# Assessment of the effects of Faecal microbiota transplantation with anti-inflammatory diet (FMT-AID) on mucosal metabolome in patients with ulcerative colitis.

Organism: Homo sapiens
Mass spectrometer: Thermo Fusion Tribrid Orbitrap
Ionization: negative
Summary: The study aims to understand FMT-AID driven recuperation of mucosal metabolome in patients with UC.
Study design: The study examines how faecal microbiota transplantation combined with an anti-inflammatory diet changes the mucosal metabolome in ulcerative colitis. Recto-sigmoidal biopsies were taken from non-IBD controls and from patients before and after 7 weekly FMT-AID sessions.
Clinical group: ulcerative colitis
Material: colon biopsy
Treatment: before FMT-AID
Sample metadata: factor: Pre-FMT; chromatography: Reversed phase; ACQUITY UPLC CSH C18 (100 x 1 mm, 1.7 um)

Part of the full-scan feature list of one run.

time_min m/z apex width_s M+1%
2.12 119.0234 9.9e3 20 -
2.12 326.9719 9.1e3 43 -
2.12 126.9049 7.9e3 12 -
2.12 271.0575 7.4e3 18 -
2.12 116.9424 7.3e3 23 -
2.15 206.9888 2.1e4 20 -
2.15 203.9461 1.7e4 30 -
2.15 212.9807 1.5e4 25 -
2.15 233.9469 1.5e4 115 -
2.15 155.0097 1.2e4 28 -
2.15 172.0615 8.9e3 106 -
2.15 221.0780 8.7e3 11 -
2.15 132.0123 7.7e3 23 -
2.15 166.9985 6.1e3 16 -
2.18 73.0293 6.5e4 18 -
2.18 185.0067 5.7e4 16 -
2.18 312.9492 1.9e4 28 -
2.18 205.9327 1.6e4 121 -
2.18 255.0124 1.4e4 14 -
2.18 268.9593 1.3e4 18 -
2.18 145.0142 1.2e4 67 -
2.18 142.9248 1.2e4 35 -
2.18 196.9849 1.1e4 25 -
2.18 252.9968 1.1e4 16 -
2.18 311.9244 1.1e4 11 -
2.18 216.9444 1.0e4 14 -
2.18 201.9969 9.4e3 21 -
2.18 236.9783 8.9e3 12 -
2.18 248.9096 8.5e3 114 -
2.18 286.0144 8.5e3 14 -
2.18 289.0772 7.6e3 12 -
2.21 359.0734 9.1e4 37 15
2.21 244.9617 4.6e4 27 -
2.21 261.9419 2.6e4 14 -
2.21 250.9787 2.4e4 30 -
2.21 200.9718 2.4e4 20 -
2.21 305.9318 2.2e4 18 -
2.21 277.9368 1.4e4 25 -
2.21 234.9626 1.0e4 27 -
2.21 236.9688 9.5e3 12 -
2.21 201.1133 6.7e3 16 -
2.21 254.9216 6.4e3 11 -
2.21 216.9667 5.5e3 18 -
2.21 246.9774 5.4e3 12 -
2.24 71.0137 8.4e4 30 -
2.24 161.0091 2.5e4 27 -
2.24 291.0350 1.4e4 16 -
2.24 269.0530 9.2e3 12 -
2.24 266.0285 8.3e3 21 -
2.24 247.0937 7.4e3 11 -
2.24 115.0059 7.2e3 20 -
2.24 296.9567 6.9e3 9 -
2.24 89.0265 6.7e3 14 -
2.24 139.0400 6.4e3 20 -
2.24 334.9313 5.8e3 11 -
2.27 188.0564 5.6e4 14 -
2.27 280.9843 3.8e4 18 -
2.27 90.9941 3.6e4 27 -
2.27 236.0039 3.6e4 20 -
2.27 250.9516 3.5e4 16 -
2.27 204.9425 2.7e4 213 -
2.27 151.0294 2.3e4 14 -
2.27 151.0059 2.1e4 12 -
2.27 270.9757 1.9e4 14 -
2.27 267.0373 1.7e4 16 -
2.27 231.0148 1.6e4 20 -
2.27 150.0182 1.4e4 27 -
2.27 151.0458 1.2e4 21 -
2.27 270.9852 1.2e4 14 -
2.27 313.9593 1.1e4 11 -
2.27 158.0142 6.6e3 25 -
2.27 118.0508 6.5e3 30 -
2.30 395.0959 5.7e4 23 13
2.30 152.0231 4.5e4 18 -
2.30 303.0597 2.7e4 11 -
2.30 289.0193 2.5e4 14 -
2.30 249.0032 2.5e4 20 -
2.30 287.0012 2.3e4 18 -
2.30 108.0202 1.9e4 16 -
2.30 325.0430 1.4e4 23 -
2.30 302.0509 1.1e4 23 -
2.30 234.9531 1.1e4 20 -
2.30 290.9443 1.0e4 9 -
2.30 348.9717 1.0e4 14 -
2.33 88.0120 1.0e4 364 -
2.33 352.1138 9.2e3 46 -
2.33 101.0050 7.2e3 30 -
2.36 91.0131 4.2e4 23 -
2.36 147.0662 3.9e4 21 -
2.36 191.9462 3.5e4 57 -
2.36 151.0298 2.1e4 18 -
2.36 197.0317 1.3e4 59 -
2.36 259.9339 1.0e4 108 -
2.36 289.0765 9.2e3 11 -
2.36 243.0695 7.2e3 9 -
2.36 256.1304 6.6e3 21 -
2.36 201.9061 6.4e3 39 -
2.36 419.1004 5.7e3 21 -
2.38 199.9813 1.9e4 30 -
2.41 252.9164 1.1e4 71 -
